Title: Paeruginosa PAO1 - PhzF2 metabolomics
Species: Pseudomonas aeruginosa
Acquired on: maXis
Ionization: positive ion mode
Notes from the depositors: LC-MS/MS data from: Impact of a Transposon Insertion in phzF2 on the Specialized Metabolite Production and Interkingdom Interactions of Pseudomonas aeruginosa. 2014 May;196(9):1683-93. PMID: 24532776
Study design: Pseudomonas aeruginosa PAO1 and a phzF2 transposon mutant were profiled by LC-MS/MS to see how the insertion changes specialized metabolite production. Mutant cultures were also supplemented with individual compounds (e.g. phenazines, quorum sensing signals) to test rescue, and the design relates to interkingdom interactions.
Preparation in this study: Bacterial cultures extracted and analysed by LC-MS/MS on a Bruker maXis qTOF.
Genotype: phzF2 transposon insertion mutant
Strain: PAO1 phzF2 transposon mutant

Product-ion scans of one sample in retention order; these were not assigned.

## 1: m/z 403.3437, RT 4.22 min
m/z 133.051 : 69; 134.050 : 16; 135.027 : 17; 149.046 : 100; 151.021 : 21; 168.060 : 16; 169.036 : 17; 169.985 : 16; 212.053 : 17; 224.988 : 14.

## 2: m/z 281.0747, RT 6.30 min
m/z 102.053 : 10; 119.955 : 10; 133.052 : 12; 149.026 : 24; 150.026 : 10; 152.033 : 100; 153.039 : 10; 184.988 : 13; 210.979 : 10; 228.048 : 10.

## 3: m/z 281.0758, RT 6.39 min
m/z 130.053 : 10; 136.082 : 6; 146.028 : 7; 149.025 : 13; 150.066 : 6; 152.033 : 100; 170.040 : 11; 181.989 : 7; 182.994 : 11; 244.088 : 7.

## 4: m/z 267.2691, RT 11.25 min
m/z 98.061 : 8; 105.076 : 8; 107.063 : 9; 115.963 : 13; 119.035 : 15; 122.109 : 8; 136.061 : 100; 137.066 : 15; 149.031 : 8; 197.068 : 8.

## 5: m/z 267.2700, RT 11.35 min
m/z 111.077 : 5; 119.037 : 13; 120.038 : 5; 121.086 : 6; 133.964 : 5; 134.947 : 6; 136.061 : 100; 137.066 : 23; 164.053 : 6; 219.115 : 6.

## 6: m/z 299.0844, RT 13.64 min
m/z 97.032 : 18; 119.037 : 8; 129.101 : 6; 136.063 : 100; 137.065 : 23; 158.090 : 10; 195.111 : 7; 199.003 : 5; 257.243 : 7; 283.102 : 7.

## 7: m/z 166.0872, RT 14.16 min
m/z 91.057 : 32; 93.069 : 21; 103.056 : 97; 104.061 : 17; 105.060 : 10; 108.066 : 8; 115.055 : 27; 119.068 : 8; 120.082 : 100; 121.086 : 16.

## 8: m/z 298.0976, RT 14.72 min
m/z 117.096 : 6; 119.036 : 8; 136.063 : 100; 137.064 : 14; 154.051 : 5; 164.092 : 12; 165.101 : 5; 193.084 : 6; 241.063 : 7; 257.166 : 6.

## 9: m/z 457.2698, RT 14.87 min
m/z 129.104 : 26; 148.061 : 20; 185.164 : 17; 205.083 : 12; 242.146 : 15; 245.115 : 100; 246.119 : 21; 283.135 : 12; 398.179 : 13; 426.852 : 12.

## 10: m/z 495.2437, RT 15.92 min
m/z 183.085 : 10; 185.167 : 10; 212.108 : 18; 223.115 : 10; 233.127 : 10; 259.117 : 100; 260.119 : 19; 269.106 : 10; 273.132 : 10; 339.101 : 10.

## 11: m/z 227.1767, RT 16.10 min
m/z 92.031 : 9; 95.864 : 9; 100.114 : 100; 100.927 : 10; 103.085 : 9; 110.093 : 9; 115.969 : 10; 116.978 : 17; 122.085 : 9; 126.114 : 9.

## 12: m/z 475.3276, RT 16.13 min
m/z 99.061 : 6; 112.086 : 7; 131.122 : 7; 185.167 : 11; 187.067 : 8; 207.069 : 9; 235.154 : 8; 244.060 : 7; 249.159 : 100; 250.164 : 10.

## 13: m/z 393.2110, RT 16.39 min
m/z 112.071 : 9; 120.086 : 10; 132.078 : 9; 157.096 : 10; 165.062 : 9; 170.995 : 9; 174.993 : 9; 263.151 : 10; 283.142 : 10; 393.211 : 100.

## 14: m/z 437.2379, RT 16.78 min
m/z 116.071 : 13; 120.082 : 13; 148.045 : 13; 172.066 : 13; 182.080 : 13; 223.085 : 13; 229.157 : 21; 327.112 : 13; 379.120 : 14; 437.235 : 100.

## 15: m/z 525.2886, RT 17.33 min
m/z 129.105 : 11; 136.075 : 17; 141.110 : 10; 157.101 : 10; 171.109 : 10; 215.139 : 13; 304.291 : 11; 341.310 : 28; 383.985 : 10; 525.292 : 100.

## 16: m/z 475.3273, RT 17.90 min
m/z 126.058 : 7; 183.120 : 10; 200.051 : 7; 217.132 : 7; 241.193 : 7; 263.146 : 11; 267.126 : 8; 317.157 : 7; 461.050 : 7; 475.327 : 100.

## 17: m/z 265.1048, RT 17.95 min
m/z 167.061 : 24; 205.079 : 8; 206.084 : 100; 207.089 : 40; 208.093 : 13; 219.095 : 23; 220.096 : 14; 235.086 : 8; 247.089 : 26; 248.094 : 12.

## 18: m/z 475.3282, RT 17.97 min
m/z 155.115 : 3; 201.133 : 3; 215.062 : 3; 223.068 : 7; 227.013 : 4; 265.136 : 4; 312.227 : 4; 366.067 : 4; 472.950 : 4; 475.328 : 100.

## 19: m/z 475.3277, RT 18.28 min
m/z 90.056 : 7; 197.123 : 7; 207.067 : 11; 223.071 : 10; 238.995 : 8; 249.136 : 7; 274.096 : 7; 274.917 : 7; 434.858 : 7; 475.327 : 100.

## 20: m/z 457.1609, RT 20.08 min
m/z 94.064 : 8; 141.103 : 8; 158.959 : 8; 172.061 : 12; 181.125 : 9; 270.086 : 8; 383.111 : 8; 437.122 : 9; 455.243 : 10; 457.164 : 100.

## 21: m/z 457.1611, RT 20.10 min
m/z 130.105 : 7; 285.109 : 10; 298.911 : 7; 312.216 : 8; 339.121 : 12; 365.119 : 11; 366.118 : 9; 383.125 : 11; 439.149 : 8; 457.158 : 100.

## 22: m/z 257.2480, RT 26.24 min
m/z 130.069 : 7; 145.055 : 8; 149.050 : 8; 158.065 : 14; 159.068 : 100; 162.055 : 11; 172.075 : 25; 173.082 : 8; 182.106 : 7; 186.092 : 51.

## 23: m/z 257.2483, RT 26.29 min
m/z 120.042 : 17; 144.042 : 11; 158.058 : 23; 159.068 : 100; 162.054 : 11; 172.078 : 25; 175.061 : 8; 186.091 : 24; 200.104 : 11; 209.067 : 8.

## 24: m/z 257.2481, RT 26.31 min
m/z 144.043 : 35; 158.063 : 18; 159.067 : 100; 162.057 : 51; 172.074 : 25; 174.903 : 9; 175.064 : 23; 184.083 : 9; 186.091 : 44; 214.836 : 8.

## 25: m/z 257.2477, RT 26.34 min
m/z 130.066 : 9; 144.043 : 11; 158.060 : 16; 159.068 : 100; 162.056 : 16; 172.077 : 17; 175.063 : 14; 176.073 : 5; 186.091 : 24; 200.103 : 6.

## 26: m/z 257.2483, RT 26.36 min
m/z 144.043 : 12; 158.059 : 10; 159.068 : 100; 162.056 : 21; 172.076 : 16; 175.068 : 7; 186.091 : 26; 200.103 : 12; 214.122 : 16; 242.154 : 5.

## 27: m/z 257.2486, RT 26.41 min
m/z 105.076 : 6; 130.065 : 8; 144.047 : 9; 158.060 : 8; 159.068 : 100; 162.053 : 25; 172.076 : 30; 184.990 : 5; 186.091 : 47; 214.128 : 8.

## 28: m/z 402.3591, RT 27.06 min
m/z 125.103 : 8; 129.016 : 7; 283.161 : 15; 283.209 : 8; 283.262 : 100; 284.156 : 14; 284.267 : 17; 285.268 : 18; 335.016 : 9; 395.174 : 10.

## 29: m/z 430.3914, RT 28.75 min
m/z 118.093 : 6; 133.044 : 7; 158.964 : 9; 195.941 : 5; 238.103 : 6; 247.236 : 6; 311.158 : 5; 311.294 : 100; 312.296 : 23; 313.303 : 16.

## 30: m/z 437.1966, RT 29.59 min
m/z 145.064 : 9; 221.119 : 7; 235.025 : 10; 269.072 : 8; 281.122 : 7; 303.124 : 11; 304.137 : 7; 322.911 : 7; 435.354 : 11; 437.199 : 100.

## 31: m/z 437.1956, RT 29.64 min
m/z 127.988 : 9; 135.118 : 9; 200.084 : 8; 245.129 : 8; 247.245 : 10; 270.965 : 8; 320.306 : 8; 434.189 : 8; 435.247 : 10; 437.195 : 100.

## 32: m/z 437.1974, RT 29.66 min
m/z 152.148 : 9; 155.008 : 8; 159.971 : 9; 171.002 : 9; 210.199 : 9; 339.099 : 10; 339.290 : 8; 377.195 : 8; 435.267 : 9; 437.195 : 100.

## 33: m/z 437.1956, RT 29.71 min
m/z 107.048 : 9; 110.102 : 11; 121.097 : 8; 163.040 : 9; 191.103 : 9; 247.245 : 9; 264.035 : 9; 267.007 : 10; 339.305 : 12; 437.196 : 100.

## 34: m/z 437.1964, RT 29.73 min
m/z 113.130 : 8; 160.969 : 10; 173.077 : 8; 174.086 : 8; 182.154 : 9; 261.046 : 8; 303.115 : 10; 339.286 : 8; 341.297 : 9; 437.192 : 100.

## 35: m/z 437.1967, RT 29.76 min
m/z 135.117 : 7; 156.995 : 7; 238.957 : 9; 239.871 : 7; 259.102 : 8; 301.129 : 8; 303.121 : 15; 327.171 : 9; 340.278 : 7; 437.195 : 100.

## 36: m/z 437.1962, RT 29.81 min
m/z 129.050 : 7; 131.971 : 7; 141.964 : 6; 197.141 : 7; 217.053 : 6; 277.181 : 7; 303.123 : 14; 304.124 : 11; 339.290 : 6; 437.197 : 100.

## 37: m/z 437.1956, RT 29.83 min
m/z 98.985 : 9; 140.994 : 10; 141.978 : 10; 163.152 : 10; 168.011 : 10; 199.002 : 10; 303.126 : 10; 339.290 : 10; 435.297 : 10; 437.195 : 100.

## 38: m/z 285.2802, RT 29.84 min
m/z 113.058 : 6; 144.044 : 11; 158.061 : 6; 159.068 : 100; 162.054 : 29; 172.078 : 29; 175.060 : 10; 184.077 : 6; 186.092 : 29; 270.183 : 8.

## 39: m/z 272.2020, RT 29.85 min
m/z 159.068 : 51; 160.073 : 6; 169.081 : 3; 172.075 : 28; 173.083 : 5; 184.076 : 27; 185.081 : 14; 186.090 : 9; 270.188 : 19; 272.202 : 100.

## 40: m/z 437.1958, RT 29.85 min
m/z 98.983 : 9; 135.120 : 9; 151.156 : 9; 226.949 : 9; 260.102 : 10; 288.204 : 13; 303.124 : 10; 304.129 : 9; 339.279 : 9; 437.195 : 100.

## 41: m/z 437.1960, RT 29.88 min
m/z 126.033 : 8; 139.994 : 8; 184.022 : 8; 197.918 : 9; 198.038 : 8; 248.978 : 8; 303.121 : 14; 339.292 : 11; 359.084 : 9; 437.194 : 100.

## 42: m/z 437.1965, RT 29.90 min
m/z 133.051 : 8; 175.156 : 9; 199.011 : 9; 229.085 : 10; 243.028 : 9; 303.111 : 9; 304.122 : 9; 310.165 : 9; 328.090 : 10; 437.197 : 100.

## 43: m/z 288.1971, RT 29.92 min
m/z 144.045 : 16; 159.068 : 100; 160.069 : 13; 162.054 : 23; 163.058 : 9; 172.074 : 37; 176.068 : 10; 186.090 : 22; 214.120 : 10; 288.196 : 65.

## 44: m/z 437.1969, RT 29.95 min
m/z 158.963 : 7; 181.001 : 7; 182.974 : 7; 183.146 : 7; 198.027 : 7; 229.025 : 7; 303.116 : 8; 304.116 : 7; 340.295 : 10; 437.196 : 100.

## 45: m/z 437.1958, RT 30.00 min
m/z 166.947 : 11; 195.143 : 10; 211.048 : 9; 277.048 : 9; 282.950 : 10; 303.120 : 15; 339.287 : 9; 406.321 : 10; 435.230 : 12; 437.193 : 100.

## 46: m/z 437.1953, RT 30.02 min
m/z 150.025 : 8; 155.005 : 10; 172.990 : 8; 211.077 : 8; 227.219 : 9; 237.064 : 8; 303.119 : 11; 310.166 : 10; 339.287 : 7; 437.196 : 100.

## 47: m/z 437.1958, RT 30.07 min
m/z 98.985 : 8; 111.045 : 6; 135.119 : 6; 141.964 : 6; 154.949 : 6; 191.065 : 5; 195.115 : 6; 257.032 : 5; 303.121 : 11; 437.193 : 100.

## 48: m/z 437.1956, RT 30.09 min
m/z 107.009 : 12; 111.043 : 7; 142.009 : 8; 210.976 : 8; 229.926 : 6; 249.154 : 7; 303.124 : 11; 339.316 : 7; 369.267 : 8; 437.194 : 100.

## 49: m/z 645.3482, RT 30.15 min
m/z 104.984 : 11; 227.090 : 12; 234.163 : 12; 330.164 : 11; 339.286 : 12; 353.230 : 30; 465.233 : 15; 499.262 : 17; 499.293 : 25; 645.345 : 100.

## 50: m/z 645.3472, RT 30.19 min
m/z 173.145 : 12; 286.992 : 11; 315.106 : 31; 333.120 : 15; 353.230 : 46; 437.196 : 28; 465.232 : 17; 475.231 : 16; 643.592 : 11; 645.342 : 100.

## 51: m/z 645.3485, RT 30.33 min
m/z 183.095 : 12; 286.992 : 27; 315.106 : 18; 353.232 : 32; 354.244 : 18; 465.229 : 13; 475.217 : 24; 499.292 : 16; 500.303 : 14; 645.349 : 100.

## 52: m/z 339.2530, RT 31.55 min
m/z 111.062 : 34; 125.023 : 27; 149.021 : 28; 149.096 : 26; 170.093 : 31; 233.110 : 41; 235.134 : 28; 256.261 : 100.

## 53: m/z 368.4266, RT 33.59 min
m/z 132.992 : 7; 135.046 : 7; 164.038 : 7; 185.085 : 7; 209.087 : 7; 217.170 : 7; 277.118 : 7; 301.216 : 7; 355.220 : 7; 368.429 : 100.

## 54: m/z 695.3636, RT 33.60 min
m/z 353.082 : 11; 364.933 : 10; 439.340 : 17; 440.359 : 10; 507.403 : 17; 508.412 : 15; 525.156 : 11; 525.232 : 100; 526.232 : 19; 695.368 : 34.

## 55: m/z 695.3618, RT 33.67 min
m/z 157.130 : 8; 337.125 : 8; 435.347 : 10; 507.399 : 11; 511.404 : 15; 525.234 : 100; 526.233 : 34; 527.235 : 18; 528.238 : 9; 695.364 : 46.

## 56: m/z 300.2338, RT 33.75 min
m/z 159.069 : 18; 160.083 : 8; 172.077 : 11; 184.076 : 13; 185.081 : 14; 186.093 : 5; 192.962 : 4; 285.072 : 5; 298.218 : 7; 300.231 : 100.

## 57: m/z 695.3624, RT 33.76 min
m/z 251.032 : 8; 288.918 : 8; 379.163 : 8; 433.311 : 8; 507.407 : 9; 511.391 : 7; 525.228 : 100; 526.231 : 36; 527.235 : 13; 695.363 : 52.

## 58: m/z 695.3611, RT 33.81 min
m/z 171.109 : 5; 215.105 : 10; 251.052 : 8; 363.160 : 4; 511.400 : 5; 512.410 : 6; 525.228 : 100; 526.229 : 21; 527.242 : 5; 695.358 : 41.

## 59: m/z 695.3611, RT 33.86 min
m/z 130.094 : 6; 151.154 : 4; 204.087 : 5; 343.153 : 4; 503.255 : 4; 507.415 : 6; 525.230 : 100; 526.235 : 21; 527.239 : 7; 695.362 : 32.

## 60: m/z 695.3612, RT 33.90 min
m/z 226.958 : 6; 233.110 : 10; 251.048 : 11; 395.309 : 7; 439.340 : 14; 511.405 : 7; 525.229 : 100; 526.230 : 36; 555.282 : 6; 695.361 : 45.
